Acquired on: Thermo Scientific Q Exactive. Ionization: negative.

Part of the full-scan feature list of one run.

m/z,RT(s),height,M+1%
128.999,258,1.6e5,-
222.011,258,1.5e5,-
252.055,258,9.6e4,-
174.964,258,6.2e4,-
169.007,260,1.2e5,-
171.004,260,1.2e5,-
200.932,260,9.4e4,-
182.003,260,5.5e4,-
202.929,260,4.4e4,-
220.971,260,4.1e4,-
78.986,260,4.1e4,-
184.000,261,4.0e4,-
172.088,266,1.8e5,-
198.935,266,7.1e4,-
124.052,272,2.3e5,-
237.003,272,4.1e4,-
343.499,273,4.1e4,-
205.062,276,2.4e5,10
241.039,276,4.3e4,-
219.176,279,4.2e5,-
109.041,279,1.5e5,-
136.040,285,5.1e4,-
148.041,289,3.6e5,-
158.046,291,2.3e5,-
283.084,291,5.9e4,-
371.102,292,7.0e4,-
184.062,292,6.9e4,-
305.115,294,3.9e4,-
335.125,295,1.6e5,-
927.676,314,4.5e4,-
620.003,314,4.4e4,-
759.501,316,4.0e4,-
885.551,325,9.5e4,55
301.108,328,6.0e4,-
756.506,329,4.9e4,-
702.504,329,4.0e4,-
145.051,331,7.5e4,-
106.041,332,3.8e5,-
141.029,335,5.1e4,-
70.965,336,5.3e4,-
143.027,336,5.1e4,-
942.681,336,4.9e4,-
948.006,336,4.2e4,-
371.102,338,6.3e4,-
696.333,338,4.6e4,-
755.507,339,4.7e4,-
606.995,339,4.6e4,-
607.659,339,4.2e4,-
335.125,342,1.5e5,-
643.662,342,4.2e4,-
800.009,347,5.1e4,-
649.499,347,5.0e4,-
144.035,348,4.0e4,-
728.671,350,4.9e4,-
675.669,351,6.1e4,-
534.325,351,3.8e4,-
916.512,353,5.8e4,-
705.498,353,4.3e4,-
944.512,355,5.8e4,-
732.666,355,5.5e4,-
677.999,355,5.0e4,-
870.680,355,4.7e4,-
657.336,355,4.6e4,-
978.016,355,4.2e4,-
980.680,357,5.9e4,-
141.030,357,5.0e4,-
355.485,357,4.1e4,-
519.321,358,7.2e4,-
928.342,358,5.0e4,-
729.005,358,5.0e4,-
925.012,360,5.8e4,-
248.080,360,5.8e4,-
876.004,360,5.4e4,-
661.995,360,5.3e4,-
639.003,360,4.3e4,-
890.011,363,4.1e4,-
704.501,364,6.0e4,-
88.998,364,4.9e4,-
192.067,366,5.1e4,-
220.179,366,4.5e4,-
758.502,367,5.7e4,-
870.680,367,4.6e4,-
391.653,367,3.7e4,-
643.661,370,5.9e4,-
891.509,370,5.7e4,-
837.674,370,4.6e4,-
194.065,370,3.9e4,-
168.136,371,9.0e4,-
622.665,371,7.4e4,-
623.331,371,5.0e4,-
757.504,371,5.0e4,-
755.507,371,4.8e4,-
494.484,371,4.2e4,-
702.503,371,4.1e4,-
150.115,371,3.9e4,-
203.043,373,1.1e5,-
781.010,373,8.8e4,-
137.047,373,4.9e4,-
929.008,373,4.7e4,-
585.998,373,4.5e4,-
227.087,374,4.5e4,-
499.989,374,4.3e4,-
167.997,376,1.1e5,-
728.007,376,7.3e4,-
372.304,377,7.7e4,-
392.319,377,7.1e4,-
108.046,378,1.8e5,-
819.673,378,5.1e4,-
355.485,378,4.8e4,-
589.992,378,4.8e4,-
193.893,378,4.5e4,-
978.018,378,4.3e4,-
243.082,380,1.5e5,-
393.278,380,1.2e5,-
944.512,380,7.5e4,-
978.681,380,6.5e4,-
121.033,380,6.0e4,-
620.002,380,5.4e4,-
756.505,380,5.3e4,-
151.059,381,2.9e5,-
872.010,381,1.1e5,-
167.054,381,7.8e4,-
838.340,381,7.5e4,-
207.044,381,5.7e4,-
121.053,381,5.6e4,-
705.499,381,4.8e4,-
326.188,381,4.5e4,-
919.507,383,5.5e4,-
839.506,384,6.0e4,-
837.673,384,6.0e4,-
982.010,384,5.2e4,-
892.008,386,6.2e4,-
495.663,386,5.8e4,-
162.020,386,5.1e4,-
136.052,387,1.8e5,-
161.047,387,5.6e4,-
89.043,387,5.3e4,-
661.993,387,5.3e4,-
534.324,387,4.9e4,-
89.942,387,4.2e4,-
395.275,387,3.7e4,-
74.024,388,8.4e4,-
447.984,388,7.9e4,-
945.510,388,7.2e4,-
821.004,388,6.6e4,-
931.758,388,4.8e4,-
390.988,390,6.0e4,-
572.991,390,5.7e4,-
172.098,390,4.8e4,-
136.040,390,3.7e4,-
106.041,391,3.0e5,-
118.041,391,2.9e5,-
215.071,391,6.8e4,-
219.141,391,6.1e4,-
173.072,391,5.3e4,-
254.971,391,4.9e4,-
293.176,393,1.4e5,-
918.509,393,7.3e4,-
644.327,393,5.2e4,-
137.083,394,9.3e4,-
876.005,396,6.4e4,-
218.934,396,6.3e4,-
355.485,396,4.9e4,-
165.078,397,2.6e5,-
203.052,397,1.6e5,-
154.062,397,1.1e5,-
607.660,397,9.2e4,-
187.039,397,6.0e4,-
677.999,397,4.5e4,-
392.985,397,4.3e4,-
183.061,398,2.7e5,13
329.153,398,4.7e4,-
483.320,400,6.8e4,-
728.672,400,6.5e4,147
186.104,400,5.6e4,-
625.327,400,5.1e4,-
137.047,400,5.0e4,-
379.491,400,4.1e4,-
838.505,401,1.3e5,-
891.508,401,6.9e4,-
749.001,401,6.5e4,-
357.482,401,6.2e4,-
764.008,403,8.4e4,-
836.343,403,8.4e4,-
835.510,403,6.1e4,-
323.011,403,4.8e4,-
927.676,404,7.7e4,-
160.070,404,4.0e4,-
221.042,406,8.8e4,-
149.024,410,8.3e4,-
248.973,410,7.9e4,-
819.674,410,5.9e4,-
801.340,411,1.9e5,-
409.321,411,1.8e5,-
766.005,411,1.7e5,-
979.347,411,1.1e5,-
622.666,411,8.1e4,-
769.333,411,7.2e4,-
390.988,411,6.4e4,-
179.035,411,5.1e4,-
836.676,413,3.2e5,-
518.656,413,1.9e5,-
732.000,413,1.6e5,-
604.332,413,1.1e5,-
838.339,413,9.5e4,-
804.669,413,6.9e4,-
782.342,414,2.0e5,-
241.031,414,1.7e5,-
482.655,414,1.6e5,-
514.662,414,1.6e5,-
117.060,414,1.3e5,-
837.507,414,1.3e5,-
799.343,414,9.4e4,-
131.071,416,1.4e5,-
675.003,416,1.3e5,-
839.504,416,9.5e4,-
945.509,416,8.7e4,-
135.031,416,6.6e4,-
427.654,417,3.8e5,-
515.327,417,2.5e5,-
501.654,417,1.7e5,-
464.321,417,1.6e5,-
333.477,417,1.4e5,-
70.927,417,1.3e5,-
980.678,417,1.2e5,-
408.655,417,1.1e5,-
87.946,417,9.8e4,-
870.680,417,9.3e4,-
328.983,417,8.0e4,-
924.348,417,8.0e4,-
733.997,417,7.9e4,-
818.340,417,7.2e4,-
551.994,418,3.7e5,22
445.988,418,3.6e5,-
434.491,418,3.4e5,-
426.989,418,3.3e5,-
553.326,418,2.8e5,-
480.658,418,2.8e5,-
783.673,418,2.6e5,-
785.670,418,2.5e5,-
697.997,418,2.4e5,-
446.654,418,2.3e5,-
359.979,418,2.3e5,-
872.675,418,2.2e5,-
677.000,418,2.2e5,-
443.991,418,2.1e5,-
458.996,418,2.1e5,-
544.492,418,2.1e5,-
550.663,418,1.9e5,-
658.667,418,1.9e5,-
406.991,418,1.9e5,-
834.012,418,1.8e5,-
447.319,418,1.8e5,-
462.324,418,1.7e5,-
642.996,418,1.6e5,-
307.974,418,1.5e5,-
461.658,418,1.5e5,-
554.657,418,1.5e5,-
604.997,418,1.5e5,-
459.994,418,1.4e5,-
425.657,418,1.4e5,-
871.345,418,1.3e5,-
926.344,418,1.3e5,-
411.318,418,1.3e5,-
678.331,418,1.3e5,-
800.675,418,1.3e5,-
567.998,418,1.3e5,-
729.338,418,1.2e5,-
800.009,418,1.2e5,-
607.660,418,1.2e5,-
178.051,418,1.2e5,-
468.981,418,1.1e5,-
749.002,418,9.8e4,-
495.663,418,9.5e4,-
917.511,418,9.5e4,-
757.504,418,9.5e4,-
925.013,418,9.1e4,-
194.976,418,8.9e4,-
465.653,418,8.9e4,-
978.683,418,8.8e4,-
916.512,418,8.8e4,-
981.344,418,8.7e4,-
946.676,418,7.1e4,114
943.514,418,6.7e4,-
146.967,420,4.1e5,-
128.081,420,4.0e5,-
466.984,420,3.9e5,-
117.059,420,3.9e5,-
110.917,420,3.8e5,-
623.997,420,3.7e5,61
496.994,420,3.5e5,18
352.989,420,3.5e5,-
516.659,420,3.4e5,100
276.480,420,3.2e5,-
785.004,420,3.2e5,38
838.672,420,3.2e5,82
551.328,420,3.2e5,-
426.323,420,3.2e5,-
385.482,420,3.2e5,-
444.657,420,3.1e5,-
492.487,420,3.0e5,52
445.322,420,2.9e5,-
380.490,420,2.8e5,-
622.000,420,2.8e5,-
428.320,420,2.7e5,-
326.488,420,2.7e5,-
641.665,420,2.6e5,-
300.985,420,2.5e5,-
481.989,420,2.4e5,-
277.478,420,2.4e5,-
481.323,420,2.3e5,-
944.013,420,2.3e5,71
802.006,420,2.3e5,-
640.999,420,2.3e5,-
568.996,420,2.2e5,-
767.336,420,2.2e5,-
172.098,420,2.2e5,-
428.986,420,2.1e5,-
274.483,420,2.0e5,-
874.009,420,2.0e5,-
569.995,420,1.9e5,-
304.979,420,1.9e5,-
479.992,420,1.9e5,-
642.330,420,1.9e5,-
360.977,420,1.8e5,-
657.335,420,1.8e5,-
594.499,420,1.7e5,-
874.673,420,1.7e5,-
781.009,420,1.6e5,67
766.671,420,1.6e5,-
571.992,420,1.6e5,58
658.001,420,1.6e5,-
678.997,420,1.6e5,-
781.676,420,1.5e5,72
463.655,420,1.5e5,-
803.337,420,1.5e5,-
768.001,420,1.5e5,-
621.001,420,1.4e5,-
410.652,420,1.4e5,-
676.335,420,1.4e5,-
661.329,420,1.3e5,-
540.498,420,1.3e5,-
587.330,420,1.3e5,-
483.320,420,1.2e5,-
176.953,420,1.1e5,-
764.673,420,1.1e5,-
944.677,420,1.1e5,149
386.481,420,1.1e5,-
978.017,420,1.0e5,-
732.666,420,1.0e5,-
698.662,420,1.0e5,-
768.668,420,9.8e4,-
586.665,420,9.8e4,-
876.005,420,9.7e4,-
201.967,420,9.6e4,-
942.681,420,9.5e4,124
231.953,420,9.1e4,-
820.340,420,9.1e4,-
624.662,420,9.0e4,-
890.009,420,8.0e4,-
330.980,420,8.0e4,-
728.672,420,7.7e4,-
143.970,420,7.7e4,-
749.668,420,7.6e4,-
391.654,420,7.5e4,-
756.506,420,7.4e4,-
585.999,420,7.0e4,-
603.666,420,6.8e4,-
254.971,420,6.6e4,-
302.982,421,4.2e5,-
837.342,421,4.0e5,-
500.988,421,3.7e5,-
115.004,421,3.7e5,-
166.009,421,3.5e5,-
552.660,421,3.4e5,-
513.996,421,3.3e5,-
275.481,421,3.3e5,-
543.493,421,2.9e5,-
487.494,421,2.8e5,-
595.498,421,2.5e5,-
730.003,421,2.3e5,53
514.994,421,2.2e5,-
692.671,421,2.2e5,-
405.993,421,2.2e5,-
413.981,421,2.2e5,-
784.338,421,2.0e5,-
659.998,421,2.0e5,-
692.006,421,1.9e5,-
605.663,421,1.9e5,-
639.668,421,1.8e5,-
640.333,421,1.8e5,-
840.670,421,1.7e5,-
223.074,421,1.7e5,-
765.339,421,1.7e5,-
496.328,421,1.7e5,-
587.995,421,1.7e5,-
804.003,421,1.6e5,-
599.492,421,1.6e5,60
872.011,421,1.5e5,-
677.667,421,1.5e5,-
